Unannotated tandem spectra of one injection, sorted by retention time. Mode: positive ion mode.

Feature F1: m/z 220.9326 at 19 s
56.9648;9999
68.9643;2512
63.0244;2023
58.0613;678
51.0211;635
69.9654;621
98.9722;386
54.9835;366

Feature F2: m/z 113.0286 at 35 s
55.9333;9999
57.9354;5102
50.0157;3608
68.9762;1389
58.9949;1087
72.9371;870
69.9320;795
57.9875;738
51.0219;625
70.9582;603
52.0154;456

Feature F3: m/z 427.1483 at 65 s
167.0399;9999
206.0596;5561
219.0629;5283
140.0317;1927
218.0575;1618
220.0688;1489
247.0564;1152
207.0620;902
168.0431;720
191.0561;503
169.0544;440
265.0671;431
69.0254;429
248.0572;410
117.0412;399
125.0537;392
205.0492;377
229.0434;356

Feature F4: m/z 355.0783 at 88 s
55.0397;9999
171.0052;3110
83.0280;2807
103.0262;2224
51.0086;1952
128.0087;1741
115.0240;1730
69.0152;1710
218.0228;1698
146.0224;1688
77.0169;1586
198.9867;1517
212.9931;1343
114.0031;1283
116.0285;1167
180.0306;1167
55.0029;1031
118.0101;1003

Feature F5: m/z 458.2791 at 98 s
107.0326;9999
312.0649;3662
219.0320;3220
205.0333;2863
80.0277;2442
192.0286;1889
204.0266;1545
108.0349;973
130.0294;969
93.0331;895
206.0359;728
313.0708;696
310.0511;575
165.0243;528
115.0221;513
221.0482;476
91.0265;396
183.0441;391

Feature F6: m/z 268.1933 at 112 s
167.0516;9999
77.0298;8852
80.0397;7280
118.0515;5507
168.0610;5048
91.0436;4843
169.0636;4533
154.0466;4431
117.0428;4218
128.0460;3508
107.0459;3235
66.0385;2895
115.0415;2365
104.0398;2341
129.0541;2309
182.0711;2234
180.0598;2157
93.0512;2142

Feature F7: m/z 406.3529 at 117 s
57.0632;9999
70.0577;8695
55.0478;5273
71.0772;1648
69.0624;1554
72.0716;1554
84.0695;1228
86.0870;1221
72.0352;1020
56.0433;906
71.0597;885
59.0607;866
182.0590;820
212.2107;664
88.0684;393
74.0489;312
96.0663;301

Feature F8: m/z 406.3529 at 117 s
70.0563;9999
58.0584;2561
71.0598;1758
57.0633;1598
72.0714;1106
201.1635;782
56.0415;763
70.0340;693
132.0645;473
88.0622;435
82.0552;409
114.0752;392
361.3298;384
87.0585;355
210.1971;323

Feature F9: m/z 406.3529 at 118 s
70.0574;9999
57.0640;5795
58.0582;2395
88.0629;1721
335.2074;1203
60.0385;917
55.0331;862
71.0779;648
84.0710;585
53.0314;414
56.0442;405
151.0909;405
100.0654;369
318.1068;366

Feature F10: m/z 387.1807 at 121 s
105.0581;9999
77.0297;5458
79.0456;4809
103.0419;2534
78.0334;735
119.0366;558
80.0482;363
91.0407;345
106.0604;304

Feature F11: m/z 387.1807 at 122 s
105.0590;9999
77.0304;6064
79.0462;5346
103.0427;4099
91.0452;576
106.0604;505
80.0493;460
65.0316;434
154.0515;338
78.0340;320
119.0457;312

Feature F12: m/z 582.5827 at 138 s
57.0634;9999
70.0569;4663
88.0654;3291
71.0760;2751
58.0655;1382
85.0900;1210
102.0785;1158
73.0169;911
95.0739;901
106.0739;848
55.0486;702
83.0731;695
89.0656;667
57.0239;459
81.0585;441
69.0612;440
67.0472;400
543.4034;392

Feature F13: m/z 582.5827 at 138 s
57.0628;9999
70.0563;3632
88.0649;2336
71.0765;2274
102.0798;1260
55.0470;1172
69.0610;1073
85.0900;856
73.0209;682
288.2528;398
67.0467;397
60.0370;381
103.0795;368
87.0331;365
119.0749;335
98.0818;330
311.2569;327

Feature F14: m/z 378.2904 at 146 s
167.0052;9999
168.0105;6996
55.0316;6513
184.0239;5903
93.0181;4543
107.0168;3154
195.0134;1913
169.0137;1632
185.0291;1269
165.9952;1247
183.0185;936
66.0172;884
77.0069;869
65.0128;845
92.0125;747
119.0118;654
134.0165;583
80.0162;567

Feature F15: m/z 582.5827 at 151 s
57.0795;9999
70.0774;3889
88.0901;3340
71.0974;2265
58.0822;1185
102.1084;1020
85.1139;898
109.1174;763
69.0820;752
106.1024;701
55.0641;576
95.1008;554
311.3449;450
72.1013;429
82.0850;394
83.0994;385
99.1315;371

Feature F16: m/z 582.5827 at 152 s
57.0800;9999
88.0913;7880
70.0769;6469
71.0978;5126
102.1085;1185
95.1003;1054
85.1164;1003
58.0829;906
68.0691;837
55.0639;799
83.0979;776
73.0404;659
84.0939;654
311.3434;649
67.0672;609
175.0552;561
83.0629;461
79.0666;453

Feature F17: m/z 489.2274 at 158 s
105.0697;9999
79.0536;1487
77.0383;1154
106.0723;638
91.0530;526
119.0472;473
103.0543;448
55.0540;318

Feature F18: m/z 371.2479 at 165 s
339.1846;9999
340.1874;2956
157.0877;1749
184.1095;1066
325.1638;881
182.0964;755
158.0950;600
341.1943;583

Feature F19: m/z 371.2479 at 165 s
339.1849;9999
340.1875;3584
157.0870;1579
182.0968;1155
325.1718;878
184.1112;795
310.1436;663
131.0720;438
168.0801;401
180.0774;395
158.0933;393
341.1880;377
309.1379;327
115.0522;312

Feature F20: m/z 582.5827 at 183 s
57.0807;9999
70.0777;7724
88.0913;7177
71.0985;5795
83.1013;1815
102.1095;1306
69.0818;1151
85.1162;989
95.1036;937
89.0941;781
67.0683;751
81.0855;608
106.1046;552
55.0658;552
312.3549;518
311.3590;431
58.0772;385
97.1158;374

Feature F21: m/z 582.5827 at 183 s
57.0792;9999
88.0916;3935
71.0980;3818
70.0775;3457
69.0817;1755
81.0815;1716
102.1091;737
106.1030;659
89.0919;573
58.0818;529
55.0649;526
181.0903;497
83.1004;441
311.3474;429
312.3499;425
85.1158;383
60.0561;333
121.1187;309

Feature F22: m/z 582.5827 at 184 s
57.0799;9999
70.0779;4751
88.0908;3589
71.0978;2822
55.0633;1371
95.0998;1350
69.0822;1058
85.1149;940
311.3513;813
67.0652;680
86.0752;668
89.0939;620
58.0819;596
102.1068;433
87.0573;377
85.0794;364
72.1012;308
81.0828;302

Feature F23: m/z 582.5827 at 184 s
57.0784;9999
70.0755;7026
88.0897;6938
71.0970;6078
95.0998;1782
55.0632;1527
67.0646;1366
58.0813;1307
102.1065;1225
69.0809;1089
106.1030;1039
85.1144;872
73.0395;829
56.0570;664
311.3411;657
56.0655;637
72.0996;453
71.0716;433

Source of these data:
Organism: Antarctic bacteria
Mass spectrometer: Agilent QTOF
Sample: treatment: lipopolysaccharide (LPS); medium: IMA
Title: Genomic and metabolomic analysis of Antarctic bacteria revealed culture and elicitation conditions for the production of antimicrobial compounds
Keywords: Metabolome, Antarctic, Bacteria
Accession: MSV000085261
